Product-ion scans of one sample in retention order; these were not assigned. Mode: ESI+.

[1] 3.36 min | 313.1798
55.055;73% 83.086;55% 95.086;17% 111.081;23% 125.096;21% 163.075;39% 185.096;20% 187.076;19% 189.091;19% 199.112;100% 201.091;24% 203.107;30% 209.096;23% 211.112;44% 215.106;22% 225.127;24% 227.106;97% 243.101;21% 253.121;18% 253.157;17% 295.169;39% 313.179;39%

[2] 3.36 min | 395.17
98.097;100% 182.154;15% 311.117;48% 312.120;4%

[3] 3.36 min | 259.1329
171.080;5% 173.096;5% 184.088;4% 185.096;10% 187.112;8% 195.117;5% 197.096;10% 198.104;18% 199.111;9% 208.088;5% 211.075;6% 212.083;7% 213.092;13% 213.127;36% 214.099;10% 215.106;18% 223.112;23% 226.099;70% 227.102;8% 241.122;100% 242.125;10% 259.133;4%

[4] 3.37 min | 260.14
171.080;7% 173.096;6% 185.096;12% 187.112;10% 197.096;10% 198.103;24% 199.110;13% 208.088;6% 211.075;8% 212.082;8% 213.091;15% 213.127;38% 214.097;12% 214.131;13% 215.106;19% 216.110;7% 223.112;24% 224.115;9% 226.099;79% 227.102;29% 241.122;100% 242.125;42%

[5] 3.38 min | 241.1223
64.008;3% 84.960;6% 162.974;5% 171.080;3% 180.984;3% 184.088;3% 185.096;7% 195.117;3% 197.096;5% 198.104;18% 199.076;2% 199.110;5% 208.088;6% 211.075;6% 212.083;7% 213.091;11% 213.127;21% 223.112;20% 224.115;3% 226.099;60% 227.102;7% 241.122;100%

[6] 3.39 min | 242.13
84.960;5% 171.080;5% 184.088;5% 185.096;13% 186.100;4% 195.117;6% 197.096;9% 198.104;30% 199.076;4% 199.109;13% 208.088;10% 208.883;4% 211.075;12% 212.083;13% 213.091;17% 213.127;37% 214.096;5% 214.131;10% 223.112;28% 224.115;9% 226.099;100% 227.102;29%

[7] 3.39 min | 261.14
174.100;5% 185.094;5% 186.100;9% 188.115;8% 196.120;5% 198.100;10% 199.107;20% 200.114;9% 209.092;6% 212.079;7% 213.087;7% 214.096;13% 214.131;38% 215.103;11% 215.134;6% 216.110;17% 224.115;24% 226.098;8% 227.102;75% 228.105;14% 242.126;100% 243.128;20%

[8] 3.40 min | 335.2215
55.055;21% 69.070;16% 81.070;13% 83.086;21% 93.070;25% 95.086;13% 105.070;11% 107.086;40% 109.101;28% 111.044;13% 111.081;36% 121.101;21% 125.096;20% 131.086;17% 135.080;31% 145.101;16% 147.117;11% 149.096;14% 153.091;100% 163.112;11% 175.112;12% 253.143;34%

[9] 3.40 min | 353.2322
55.055;58% 69.071;44% 81.070;32% 83.086;76% 93.070;46% 95.086;38% 105.070;35% 107.086;49% 109.101;56% 119.086;45% 121.101;100% 131.085;37% 135.081;33% 145.101;84% 147.117;48% 159.117;35% 163.111;41% 171.117;45% 187.111;35% 189.127;47% 205.122;39% 253.143;48%

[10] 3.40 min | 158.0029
55.935;28% 72.938;4% 74.938;4% 78.998;20% 88.969;4% 90.948;6% 97.008;24% 106.992;100% 107.951;5% 114.972;4% 115.964;11% 117.935;4% 117.960;8% 125.003;80% 128.951;34% 135.945;16% 146.961;8% 153.956;4%

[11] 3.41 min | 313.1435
201.091;4% 211.112;3% 225.091;4% 227.107;3% 229.086;100% 230.089;8% 252.114;10% 253.087;3% 253.121;3% 267.138;5% 295.133;37% 296.136;6% 313.143;17%

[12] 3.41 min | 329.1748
214.099;4% 227.106;100% 228.110;10% 239.106;6% 329.174;25%

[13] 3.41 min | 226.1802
55.055;28% 57.071;22% 67.055;23% 69.070;36% 81.070;68% 83.086;77% 93.070;25% 95.086;63% 97.065;19% 97.102;57% 100.076;22% 107.086;51% 109.102;18% 111.080;21% 114.092;16% 121.101;37% 124.112;21% 163.148;59% 180.175;100% 181.158;18% 212.083;22% 226.180;35%

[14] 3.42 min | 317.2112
55.055;15% 81.070;18% 83.086;18% 95.086;9% 107.086;10% 109.101;10% 119.086;17% 121.102;28% 123.117;25% 131.085;15% 135.080;100% 145.101;8% 149.096;27% 157.101;8% 171.117;9% 187.111;15% 225.091;9% 281.152;21% 283.132;9% 284.136;8% 299.200;25% 317.210;48%

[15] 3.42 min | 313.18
83.086;4% 95.086;5% 109.101;6% 121.101;5% 197.096;5% 201.091;4% 211.111;6% 225.091;5% 225.127;4% 227.070;4% 227.107;9% 229.086;100% 230.089;9% 252.114;11% 253.121;5% 267.138;7% 267.173;4% 277.158;5% 295.133;38% 295.167;5% 296.137;6% 313.179;25%

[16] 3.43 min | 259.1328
171.080;6% 173.096;7% 184.088;5% 185.096;12% 187.111;8% 197.096;8% 198.104;18% 199.111;11% 207.875;5% 208.088;5% 211.075;6% 212.083;6% 213.092;11% 213.127;34% 214.098;9% 215.106;16% 223.111;20% 226.098;68% 227.102;6% 241.122;100% 242.126;13% 259.133;7%

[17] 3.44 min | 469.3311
81.070;7% 83.086;7% 95.086;9% 107.086;11% 109.101;6% 119.086;7% 121.101;11% 133.101;12% 135.117;7% 145.101;7% 147.116;9% 157.101;8% 159.117;11% 161.133;4% 171.116;7% 173.132;7% 181.049;100% 182.053;4% 185.132;4% 187.148;4% 201.164;7% 243.138;15%

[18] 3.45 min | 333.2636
67.055;33% 69.070;14% 79.055;16% 81.070;100% 93.070;16% 95.086;96% 105.070;14% 107.086;54% 109.101;46% 121.101;100% 123.080;14% 123.117;60% 133.101;16% 135.117;30% 147.117;48% 165.127;54% 181.050;39% 181.122;16% 201.092;14% 229.086;14% 297.148;16% 315.193;17%

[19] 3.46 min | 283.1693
69.070;30% 95.086;18% 107.086;16% 109.102;16% 147.080;25% 185.096;29% 185.133;20% 197.096;39% 199.112;100% 211.112;22% 213.127;34% 223.147;37% 225.127;31% 226.134;38% 227.106;17% 237.163;18% 239.142;32% 241.158;29% 250.135;33% 265.158;51% 265.194;18% 283.169;72%

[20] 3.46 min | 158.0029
55.935;28% 72.938;4% 74.938;4% 78.998;20% 88.969;5% 90.948;6% 97.008;28% 106.992;100% 107.951;6% 114.972;3% 115.964;10% 117.935;3% 117.960;8% 125.003;92% 128.951;35% 135.945;17% 146.961;9% 153.956;5%

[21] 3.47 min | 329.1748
85.065;42% 109.065;23% 147.080;30% 159.080;21% 173.096;21% 184.088;20% 185.096;83% 187.075;42% 187.111;43% 189.091;57% 197.096;22% 199.112;68% 201.091;19% 203.106;100% 205.085;20% 211.112;23% 213.091;26% 215.107;26% 227.106;37% 250.135;29% 265.158;50% 329.174;39%

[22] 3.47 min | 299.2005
95.086;9% 109.101;8% 111.081;24% 147.080;25% 159.080;8% 161.096;6% 173.096;22% 185.096;10% 187.112;47% 189.127;9% 197.096;14% 199.112;12% 201.127;9% 211.112;44% 213.127;100% 214.131;10% 215.143;9% 225.127;28% 227.143;11% 239.143;13% 281.190;34% 299.200;66%

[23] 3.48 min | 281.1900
55.055;7% 69.071;4% 83.086;7% 95.086;8% 109.101;7% 147.080;5% 159.081;4% 171.080;5% 173.096;12% 185.096;9% 187.112;7% 197.096;13% 199.112;11% 211.112;100% 212.115;12% 223.112;3% 225.127;30% 226.131;4% 238.135;6% 239.143;13% 266.166;6% 281.190;35%

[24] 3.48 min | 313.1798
95.086;14% 121.101;4% 187.075;9% 197.096;4% 199.112;5% 201.091;31% 211.076;4% 211.112;9% 212.083;7% 213.091;9% 225.091;5% 225.126;4% 227.107;100% 228.110;11% 239.107;5% 241.122;5% 253.123;6% 262.135;5% 267.174;6% 277.160;5% 295.169;24% 313.180;72%

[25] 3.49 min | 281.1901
55.055;8% 69.070;5% 83.086;8% 95.086;9% 109.102;6% 147.080;5% 171.080;5% 173.096;12% 185.096;10% 187.112;7% 197.096;13% 198.100;4% 199.112;11% 211.112;100% 212.115;27% 225.127;29% 226.131;8% 238.135;6% 239.143;13% 240.146;4% 266.166;5% 281.190;31%

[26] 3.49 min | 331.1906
173.096;34% 197.096;26% 199.112;58% 201.091;26% 209.096;24% 211.112;64% 213.091;82% 214.094;23% 225.127;30% 227.107;70% 228.110;23% 235.111;33% 248.119;28% 262.135;57% 267.174;54% 277.158;69% 278.162;31% 285.185;24% 295.169;60% 296.172;24% 313.180;39% 331.190;100%

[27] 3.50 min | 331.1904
63.977;38% 173.096;30% 199.112;53% 201.091;23% 209.096;22% 211.112;52% 213.091;80% 225.092;24% 225.127;32% 227.107;64% 235.111;32% 239.106;19% 239.142;19% 248.119;27% 253.122;19% 262.135;59% 267.174;57% 277.159;77% 285.185;29% 295.169;62% 313.180;43% 331.190;100%

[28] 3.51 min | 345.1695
213.091;11% 215.106;7% 229.086;4% 243.101;100% 244.105;8% 255.102;3% 267.138;7% 269.117;9% 281.153;8% 284.141;7% 285.148;8% 294.124;5% 299.163;3% 309.148;9% 312.135;5% 327.159;12% 345.169;14%

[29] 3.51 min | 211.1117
91.055;1% 105.070;1% 109.102;1% 137.060;1% 141.070;2% 154.077;1% 155.085;9% 167.085;3% 168.093;5% 169.101;5% 170.915;1% 178.078;1% 181.065;5% 183.081;3% 183.116;12% 187.917;1% 188.925;4% 193.101;7% 195.080;1% 196.088;16% 197.093;3% 211.112;100%

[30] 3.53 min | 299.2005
95.086;9% 109.101;8% 111.081;25% 121.101;8% 147.080;24% 159.080;9% 173.096;24% 185.096;8% 187.112;55% 189.127;10% 197.096;16% 199.112;12% 201.127;7% 211.112;46% 213.127;100% 214.131;11% 215.142;10% 225.127;34% 227.143;11% 239.142;17% 281.190;33% 299.200;73%

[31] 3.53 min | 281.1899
55.055;8% 69.070;6% 83.086;6% 95.086;7% 109.102;6% 121.101;4% 171.080;6% 173.096;9% 185.096;8% 187.111;7% 197.096;12% 199.111;10% 211.112;100% 212.116;10% 223.111;4% 225.127;29% 234.951;4% 238.135;7% 239.143;15% 253.157;5% 266.166;5% 281.189;36%

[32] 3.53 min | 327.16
59.050;27% 169.101;15% 195.080;9% 195.117;8% 197.096;36% 208.088;11% 209.096;100% 210.100;9% 211.111;15% 221.096;10% 223.111;30% 225.091;77% 237.091;45% 238.098;34% 239.107;22% 243.101;51% 255.101;14% 263.143;8% 281.152;13% 309.148;18% 312.135;11% 327.159;13%

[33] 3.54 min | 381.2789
67.055;27% 81.070;37% 93.070;36% 95.086;42% 105.070;37% 107.086;45% 109.102;36% 119.086;32% 121.101;58% 133.101;37% 135.081;69% 135.117;45% 145.101;69% 147.117;100% 149.096;30% 149.132;34% 159.117;40% 161.132;69% 163.148;26% 173.132;23% 185.133;18% 187.148;18%

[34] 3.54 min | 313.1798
64.046;20% 159.081;15% 185.096;16% 197.096;30% 199.112;33% 201.091;12% 209.096;19% 211.112;100% 212.116;14% 213.091;13% 213.127;13% 215.106;36% 225.127;30% 227.106;55% 237.126;13% 239.143;62% 240.147;25% 253.158;16% 267.174;40% 277.158;26% 295.169;62% 313.179;58%

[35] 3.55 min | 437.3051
63.973;75% 81.070;61% 95.086;80% 107.086;94% 109.101;89% 119.086;73% 121.101;100% 133.101;89% 135.081;88% 135.117;83% 145.101;76% 147.117;61% 149.096;49% 159.117;85% 161.132;70% 171.117;74% 173.132;79% 185.133;57% 187.148;57% 197.132;49% 199.148;62% 203.143;50%

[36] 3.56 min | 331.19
63.978;9% 71.050;7% 161.059;5% 163.075;4% 171.116;4% 185.096;4% 187.075;4% 199.111;10% 201.091;9% 209.096;6% 212.083;8% 213.091;4% 214.098;10% 215.106;19% 227.106;100% 228.111;15% 229.122;5% 245.117;4% 255.138;6% 295.169;4% 313.178;8% 331.189;16%

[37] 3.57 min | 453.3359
81.070;52% 93.070;48% 95.086;80% 105.070;56% 107.086;73% 109.101;64% 119.086;73% 121.101;77% 131.085;42% 133.101;100% 135.117;52% 145.101;79% 147.116;51% 157.101;46% 159.117;65% 161.132;53% 171.117;47% 173.132;71% 175.148;43% 185.132;58% 187.148;45% 199.149;62%

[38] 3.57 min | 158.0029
55.935;25% 72.938;3% 74.938;4% 78.997;19% 88.969;4% 90.948;6% 97.008;25% 106.992;100% 107.951;5% 114.972;3% 115.964;10% 117.960;7% 125.002;82% 128.951;32% 135.945;15% 146.961;8% 153.956;5%

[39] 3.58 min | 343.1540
55.019;21% 69.034;28% 97.065;26% 185.096;24% 199.112;48% 213.091;95% 217.086;26% 227.106;53% 227.142;32% 229.086;62% 237.127;83% 241.122;27% 241.158;30% 243.101;35% 245.117;39% 251.143;55% 253.158;24% 255.138;47% 269.153;69% 279.138;45% 297.148;100% 343.155;23%

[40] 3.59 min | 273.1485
79.022;6% 185.096;9% 197.097;5% 199.075;6% 199.112;20% 209.096;7% 211.075;9% 211.112;12% 212.119;10% 213.091;15% 213.125;5% 214.099;30% 215.106;21% 222.104;6% 225.091;6% 226.098;9% 227.106;100% 227.141;19% 228.110;11% 237.127;9% 240.114;45% 255.138;49%

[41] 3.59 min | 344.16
55.019;26% 69.034;32% 97.065;31% 199.112;54% 213.091;100% 214.094;30% 227.107;63% 227.142;32% 229.086;61% 237.127;78% 238.131;34% 241.122;27% 241.158;30% 243.101;37% 245.117;47% 251.143;56% 255.137;41% 269.153;64% 270.157;30% 279.138;42% 297.148;84% 298.152;41%

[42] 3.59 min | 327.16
81.070;8% 131.049;29% 133.065;42% 135.080;16% 137.060;100% 145.065;7% 151.076;8% 163.075;82% 197.095;6% 209.096;10% 225.091;9% 227.107;42% 229.084;6% 235.111;8% 239.105;10% 241.086;10% 242.090;6% 263.142;7% 267.137;10% 281.154;17% 309.146;10% 327.159;30%

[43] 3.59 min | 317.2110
55.055;18% 64.974;15% 83.050;67% 93.070;16% 95.086;15% 107.085;17% 109.101;13% 119.085;14% 121.101;20% 133.101;11% 135.080;35% 135.117;29% 149.096;30% 175.111;11% 177.091;100% 183.117;15% 185.133;10% 205.086;32% 225.163;11% 281.152;12% 299.200;26% 317.209;19%

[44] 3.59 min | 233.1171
55.055;20% 67.055;20% 69.070;16% 81.070;13% 107.049;16% 133.065;13% 145.065;43% 147.044;15% 151.039;100% 159.044;23% 159.080;12% 161.059;15% 173.060;30% 177.054;44% 179.086;24% 182.073;9% 187.112;21% 197.096;91% 198.100;9% 215.106;70% 216.110;10% 233.117;68%

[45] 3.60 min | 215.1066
67.055;11% 81.070;12% 117.070;8% 131.049;7% 131.085;8% 145.065;27% 151.039;7% 159.044;10% 159.081;14% 159.117;12% 169.101;14% 172.088;9% 173.059;21% 173.095;11% 177.054;13% 179.085;15% 182.072;12% 187.112;31% 197.096;92% 198.100;8% 200.083;26% 215.107;100%

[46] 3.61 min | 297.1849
55.019;26% 173.096;33% 185.096;33% 187.111;26% 197.095;20% 199.111;31% 209.096;34% 211.111;100% 213.092;30% 213.127;36% 223.112;34% 225.127;30% 227.107;41% 227.142;25% 236.119;21% 237.127;100% 241.122;39% 251.143;61% 255.138;31% 269.153;48% 279.174;42% 297.184;44%

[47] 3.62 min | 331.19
95.086;10% 107.086;8% 109.101;28% 121.101;10% 163.075;16% 175.076;10% 177.091;10% 187.075;28% 199.112;31% 201.091;23% 209.096;8% 211.112;9% 212.083;25% 215.106;34% 227.106;100% 228.110;12% 239.106;8% 239.143;11% 253.122;8% 267.174;8% 295.169;23% 331.188;13%

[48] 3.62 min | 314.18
81.070;3% 95.086;4% 99.081;3% 109.102;3% 121.101;3% 135.080;3% 163.075;13% 171.116;5% 189.091;4% 199.111;5% 201.091;4% 203.106;4% 209.133;3% 211.111;5% 213.091;4% 215.106;4% 227.106;100% 228.110;36% 241.122;4% 255.138;3% 295.169;6% 297.184;12%

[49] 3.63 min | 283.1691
69.070;37% 83.086;19% 95.086;35% 109.101;27% 185.096;18% 197.096;27% 199.111;100% 201.091;29% 213.090;18% 213.128;20% 223.111;14% 225.127;15% 226.133;13% 227.106;41% 227.143;24% 231.899;15% 236.879;17% 239.142;26% 241.123;27% 241.158;53% 265.159;22% 283.170;67%

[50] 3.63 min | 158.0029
55.935;23% 72.938;4% 74.938;5% 78.997;20% 88.969;4% 90.948;5% 97.008;26% 106.992;100% 107.951;6% 114.972;3% 115.964;13% 117.960;9% 125.003;86% 128.951;31% 135.945;16% 146.961;8% 153.956;4%

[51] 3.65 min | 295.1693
209.096;10% 211.112;22% 223.111;6% 225.127;7% 227.107;100% 228.110;8% 234.988;10% 235.111;6% 237.091;18% 237.127;7% 239.106;9% 249.127;7% 251.106;16% 251.142;5% 252.114;27% 253.121;22% 262.135;10% 266.129;7% 267.138;20% 277.158;16% 280.146;9% 295.169;53%

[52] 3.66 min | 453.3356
65.019;38% 81.070;41% 95.086;60% 105.070;41% 107.086;64% 109.101;56% 119.086;68% 121.101;76% 131.086;40% 133.101;100% 135.117;55% 145.101;49% 147.117;71% 159.116;59% 161.133;44% 171.117;44% 173.132;54% 175.147;38% 185.132;43% 187.148;53% 199.148;40% 201.163;41%

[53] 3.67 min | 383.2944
67.055;19% 81.070;43% 93.070;42% 95.086;37% 105.070;25% 107.086;39% 109.101;43% 119.086;32% 121.101;51% 133.101;40% 135.117;64% 145.101;68% 147.117;100% 149.132;48% 159.117;33% 161.132;68% 163.148;35% 173.133;25% 175.148;21% 187.148;22% 191.143;18% 213.164;20%

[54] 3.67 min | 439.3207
81.070;46% 95.086;87% 105.070;49% 107.086;74% 109.102;67% 119.086;79% 121.101;86% 131.085;59% 133.101;100% 135.117;74% 145.101;76% 147.117;75% 157.101;50% 159.117;86% 161.132;74% 171.117;63% 173.133;86% 175.148;72% 185.132;48% 187.148;74% 191.143;51% 201.164;48%

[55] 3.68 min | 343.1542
199.112;4% 239.107;4% 241.159;5% 245.081;8% 251.143;7% 253.159;3% 255.138;11% 269.153;20% 279.138;19% 297.148;100% 298.152;12%

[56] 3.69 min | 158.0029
55.935;22% 72.938;4% 74.938;5% 78.998;21% 88.969;4% 90.948;5% 97.008;24% 106.992;100% 107.951;5% 114.972;4% 115.964;11% 117.935;3% 117.960;8% 125.003;82% 128.951;32% 135.945;16% 146.961;8% 153.956;4%

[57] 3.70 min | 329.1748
185.095;18% 197.096;16% 199.112;32% 209.096;15% 211.112;23% 213.091;28% 223.112;17% 225.127;20% 227.107;31% 227.141;16% 237.126;15% 239.143;22% 241.122;43% 241.158;18% 243.102;54% 250.134;23% 265.158;49% 268.146;41% 283.169;65% 301.180;23% 311.164;18% 329.174;100%

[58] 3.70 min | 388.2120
209.095;3% 210.104;5% 279.138;4% 297.148;100% 298.152;12%

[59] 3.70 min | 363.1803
105.070;24% 107.086;33% 109.101;36% 121.101;24% 133.065;42% 133.101;27% 135.080;32% 137.096;26% 149.060;43% 151.075;26% 163.075;24% 179.071;24% 199.112;26% 207.065;38% 225.091;43% 227.107;29% 253.158;28% 281.154;46% 299.164;40% 317.174;28% 327.159;37% 363.180;100%

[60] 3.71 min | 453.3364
81.070;49% 95.086;100% 107.086;69% 109.101;75% 119.086;66% 121.101;79% 123.117;45% 133.101;78% 135.117;60% 145.101;60% 147.117;69% 149.132;37% 159.117;53% 161.132;51% 173.132;47% 175.148;54% 185.132;58% 187.148;52% 189.163;45% 199.148;46% 201.164;38% 203.179;50%

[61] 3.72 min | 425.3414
81.070;53% 95.086;100% 105.070;36% 107.086;60% 109.102;74% 119.086;60% 121.101;56% 123.117;57% 133.101;57% 135.117;40% 145.101;50% 147.117;53% 149.132;39% 159.117;45% 161.132;51% 163.148;37% 173.132;54% 175.148;50% 187.148;50% 189.164;41% 203.179;55% 407.242;38%

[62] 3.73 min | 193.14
72.045;4% 100.076;8% 119.049;100% 120.052;16% 193.142;12%

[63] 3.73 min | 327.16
69.034;9% 197.096;10% 198.103;10% 211.111;13% 213.090;10% 225.091;16% 229.086;26% 230.093;9% 237.127;11% 239.106;10% 239.143;13% 243.101;12% 248.119;10% 253.157;13% 263.143;19% 266.130;23% 267.136;9% 281.153;100% 282.156;13% 299.164;12% 309.148;15% 327.159;16%

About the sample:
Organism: Euphorbiaceae
MS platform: Q-Exactive Plus
Preparation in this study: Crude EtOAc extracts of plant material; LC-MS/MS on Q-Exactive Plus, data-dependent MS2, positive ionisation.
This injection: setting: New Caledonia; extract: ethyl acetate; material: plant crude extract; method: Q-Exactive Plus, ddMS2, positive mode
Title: New Caledonian Euphorbiaceae part2
